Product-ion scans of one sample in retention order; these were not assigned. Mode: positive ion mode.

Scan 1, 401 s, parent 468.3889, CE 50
```
181.682,757
125.847,747
89.060,999
71.325,874
70.723,808
```

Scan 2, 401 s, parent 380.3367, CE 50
```
339.064,999
255.449,888
238.656,999
221.547,784
180.329,843
87.245,835
65.995,979
```

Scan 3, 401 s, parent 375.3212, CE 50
```
300.868,927
228.430,884
215.413,968
192.860,744
136.127,999
71.456,765
54.280,820
52.511,759
```

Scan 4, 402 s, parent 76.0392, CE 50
```
59.068,999
```

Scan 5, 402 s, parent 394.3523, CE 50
```
132.041,999
85.665,950
61.621,846
57.197,954
```

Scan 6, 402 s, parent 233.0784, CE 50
```
161.828,861
132.114,839
77.087,999
56.974,910
```

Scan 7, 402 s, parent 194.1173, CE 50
```
194.117,498
135.044,999
107.049,202
84.890,57
58.065,286
```

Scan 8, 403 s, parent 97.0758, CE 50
```
97.076,999
55.236,79
```

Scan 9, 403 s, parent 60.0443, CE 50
```
60.044,999
43.018,380
42.034,28
```

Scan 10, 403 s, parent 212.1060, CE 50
```
168.069,999
99.066,471
62.886,530
61.981,421
59.049,406
58.065,861
```

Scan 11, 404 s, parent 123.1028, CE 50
```
123.103,41
76.094,999
59.067,120
```

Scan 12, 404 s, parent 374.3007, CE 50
```
169.013,999
135.884,750
76.887,868
67.950,960
```

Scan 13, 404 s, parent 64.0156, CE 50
```
57.834,810
56.084,783
55.062,706
53.439,999
40.851,745
```

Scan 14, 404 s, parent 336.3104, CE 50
```
162.616,864
119.319,880
105.653,864
105.186,818
92.281,999
80.255,773
```

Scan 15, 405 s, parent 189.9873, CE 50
```
155.529,943
107.385,909
86.310,997
76.732,944
64.494,999
57.610,930
```

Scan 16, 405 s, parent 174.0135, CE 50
```
72.461,932
42.581,967
41.396,999
```

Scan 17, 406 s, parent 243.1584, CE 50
```
243.161,999
198.103,103
65.007,78
58.065,184
```

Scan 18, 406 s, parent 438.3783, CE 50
```
353.492,620
222.545,607
89.060,999
85.707,539
70.868,601
```

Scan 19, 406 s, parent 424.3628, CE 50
```
312.637,826
213.560,816
211.436,957
125.315,999
86.723,835
85.209,842
```

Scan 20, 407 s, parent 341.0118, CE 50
```
163.328,999
86.081,953
50.193,797
```

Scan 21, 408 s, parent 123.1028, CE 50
```
123.103,49
76.094,999
59.068,127
```

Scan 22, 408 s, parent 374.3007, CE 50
```
180.386,999
101.055,772
76.707,863
64.143,778
58.739,746
57.476,789
```

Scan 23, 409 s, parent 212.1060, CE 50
```
168.069,959
109.094,405
58.065,999
```

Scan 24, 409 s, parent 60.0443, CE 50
```
60.044,999
43.018,345
42.034,28
```

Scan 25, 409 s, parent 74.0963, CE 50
```
74.096,999
46.065,106
```

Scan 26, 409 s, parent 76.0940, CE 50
```
76.094,999
60.067,103
59.068,790
55.025,53
```

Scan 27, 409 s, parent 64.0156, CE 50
```
52.162,999
46.493,809
```

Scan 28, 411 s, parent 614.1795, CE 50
```
614.180,999
555.168,736
496.153,671
495.149,540
87.915,155
73.090,126
```

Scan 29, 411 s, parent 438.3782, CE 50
```
311.737,608
205.923,642
141.764,619
93.417,601
89.060,999
84.258,616
```

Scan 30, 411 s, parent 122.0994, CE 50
```
122.097,540
76.094,336
75.091,999
58.064,120
```

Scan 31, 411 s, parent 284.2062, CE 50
```
265.002,959
143.322,999
119.733,938
```

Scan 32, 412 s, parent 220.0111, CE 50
```
192.015,940
167.458,999
115.775,744
57.131,806
```

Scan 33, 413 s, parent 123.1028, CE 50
```
123.103,51
76.094,999
59.068,122
```

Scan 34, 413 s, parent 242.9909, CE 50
```
110.956,519
67.158,595
58.065,999
```

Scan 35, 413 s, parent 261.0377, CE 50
```
225.351,903
163.000,999
132.187,798
118.814,809
118.615,932
102.277,859
74.640,758
73.759,772
64.079,870
```

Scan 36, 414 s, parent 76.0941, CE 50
```
76.094,999
60.067,72
59.068,825
```

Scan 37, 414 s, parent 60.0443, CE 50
```
60.044,999
43.018,390
42.034,26
```

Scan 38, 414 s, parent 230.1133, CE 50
```
230.114,549
143.090,968
142.087,371
71.069,516
70.065,959
60.081,999
58.065,641
```

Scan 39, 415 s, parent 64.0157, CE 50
```
58.315,999
```

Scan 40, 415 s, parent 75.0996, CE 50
```
75.100,999
```

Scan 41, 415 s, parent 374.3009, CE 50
```
218.521,944
184.399,972
152.049,862
119.367,827
114.609,999
84.968,848
66.428,839
```

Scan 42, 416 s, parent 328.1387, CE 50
```
267.838,951
152.886,827
121.497,872
90.562,768
63.149,999
56.233,804
55.850,994
```

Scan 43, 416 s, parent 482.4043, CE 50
```
297.062,646
104.078,715
89.060,999
63.041,824
```

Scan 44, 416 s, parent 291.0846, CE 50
```
242.774,900
179.804,873
170.365,944
125.343,999
94.862,949
53.308,903
```

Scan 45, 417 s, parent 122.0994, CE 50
```
122.097,450
76.094,361
75.091,999
60.051,129
58.064,208
```

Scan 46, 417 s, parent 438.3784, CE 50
```
396.999,666
89.060,999
67.889,661
53.653,704
```

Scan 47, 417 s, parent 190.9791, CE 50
```
147.274,751
139.149,800
105.963,999
100.669,852
46.401,828
```

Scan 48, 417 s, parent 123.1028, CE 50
```
123.103,47
76.094,999
59.068,129
```

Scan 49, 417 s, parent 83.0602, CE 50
```
83.060,266
42.034,999
```

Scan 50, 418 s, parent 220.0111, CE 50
```
209.739,891
159.585,917
142.425,967
101.773,999
69.260,963
59.305,907
54.832,886
```

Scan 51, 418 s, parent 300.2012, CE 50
```
112.646,814
110.680,875
72.098,890
69.795,999
58.580,692
```

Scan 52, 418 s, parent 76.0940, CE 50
```
76.094,867
59.068,999
47.614,67
```

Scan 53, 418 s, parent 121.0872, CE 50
```
121.087,338
74.078,999
```

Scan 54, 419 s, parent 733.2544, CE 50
```
616.180,999
551.946,939
107.791,828
```

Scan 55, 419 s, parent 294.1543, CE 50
```
173.014,953
110.931,854
74.133,999
57.831,994
```

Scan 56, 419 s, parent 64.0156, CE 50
```
45.667,999
```

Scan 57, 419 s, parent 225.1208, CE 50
```
225.125,556
207.110,605
134.754,528
111.622,605
58.065,999
```

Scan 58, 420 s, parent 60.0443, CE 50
```
60.044,999
43.018,363
42.034,16
```

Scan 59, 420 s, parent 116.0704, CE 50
```
116.070,296
70.065,999
```

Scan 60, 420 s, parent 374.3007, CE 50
```
142.333,855
136.467,784
93.035,927
90.516,801
89.759,798
88.740,824
79.388,783
66.262,999
```

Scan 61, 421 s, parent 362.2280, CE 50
```
351.082,968
334.635,878
276.264,845
263.542,851
152.269,879
117.880,799
99.189,999
```

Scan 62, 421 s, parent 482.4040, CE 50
```
459.929,541
147.072,463
95.874,528
89.060,999
```

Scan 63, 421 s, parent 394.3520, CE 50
```
259.041,999
147.557,908
113.394,869
110.581,854
65.911,942
```

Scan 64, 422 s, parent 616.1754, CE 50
```
616.176,999
557.163,579
498.150,542
497.142,367
496.133,28
483.124,115
482.118,57
468.103,43
467.096,24
```

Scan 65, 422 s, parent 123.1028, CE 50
```
80.050,97
76.094,999
74.079,94
59.068,145
```

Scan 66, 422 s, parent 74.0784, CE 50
```
57.070,53
56.049,51
46.065,999
```

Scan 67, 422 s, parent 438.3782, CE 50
```
392.246,904
153.037,751
89.060,999
78.037,821
```

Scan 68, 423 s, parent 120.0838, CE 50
```
120.084,417
74.078,999
73.075,830
```

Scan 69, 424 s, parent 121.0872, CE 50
```
121.087,299
74.078,999
```

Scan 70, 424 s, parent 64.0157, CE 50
```
47.168,993
41.548,999
```

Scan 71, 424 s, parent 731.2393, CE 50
```
616.176,999
557.162,661
498.147,607
497.144,464
```

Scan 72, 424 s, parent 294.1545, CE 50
```
151.370,895
74.389,855
51.233,999
```

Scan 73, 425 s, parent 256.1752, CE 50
```
75.443,999
```

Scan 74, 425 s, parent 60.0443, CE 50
```
60.044,999
43.018,375
42.034,23
```

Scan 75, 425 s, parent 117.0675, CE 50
```
71.068,999
70.065,285
```

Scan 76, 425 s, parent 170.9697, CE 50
```
100.112,368
89.071,759
72.045,980
55.054,351
50.976,290
46.065,999
```

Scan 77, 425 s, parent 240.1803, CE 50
```
204.092,999
116.628,982
73.760,899
72.136,984
```

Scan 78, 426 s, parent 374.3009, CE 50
```
131.439,852
128.954,999
123.509,933
85.166,949
78.676,989
```

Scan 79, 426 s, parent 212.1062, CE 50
```
76.807,578
59.781,531
59.234,531
58.797,615
58.065,999
```

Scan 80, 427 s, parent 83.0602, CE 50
```
83.060,245
42.034,999
```

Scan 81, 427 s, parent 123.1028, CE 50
```
106.029,149
80.050,270
76.094,999
74.079,343
59.068,153
```

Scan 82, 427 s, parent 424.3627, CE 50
```
175.691,812
112.891,861
77.142,887
69.965,999
55.908,892
```

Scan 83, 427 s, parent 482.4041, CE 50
```
371.341,725
89.060,999
81.072,795
62.896,629
```

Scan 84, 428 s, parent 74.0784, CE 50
```
74.078,999
56.050,36
46.065,535
```

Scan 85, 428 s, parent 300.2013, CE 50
```
198.039,684
149.123,923
124.895,720
93.930,688
89.060,999
```

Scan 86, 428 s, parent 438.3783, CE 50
```
227.714,999
140.307,964
61.332,773
```

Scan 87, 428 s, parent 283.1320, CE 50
```
240.006,317
238.800,293
168.069,999
146.163,278
89.060,335
82.902,293
67.914,261
```

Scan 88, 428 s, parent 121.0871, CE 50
```
121.087,357
74.078,999
```

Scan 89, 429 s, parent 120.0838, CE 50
```
120.084,512
74.078,999
73.075,984
```

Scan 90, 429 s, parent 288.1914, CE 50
```
158.081,999
110.903,998
70.894,831
```

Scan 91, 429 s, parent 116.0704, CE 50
```
116.071,395
70.065,999
```

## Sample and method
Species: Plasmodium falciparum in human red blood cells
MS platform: Thermo Orbitrap Exploris 240
Sample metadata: strain: PfD7-GFP; material: red blood cells; health: infected; dose: 41 µM; time: 12 h; chromatography: HILIC; Atlantis Premier BEH Z-HILIC (100 x 2.1mm, 1.7um)
Dataset: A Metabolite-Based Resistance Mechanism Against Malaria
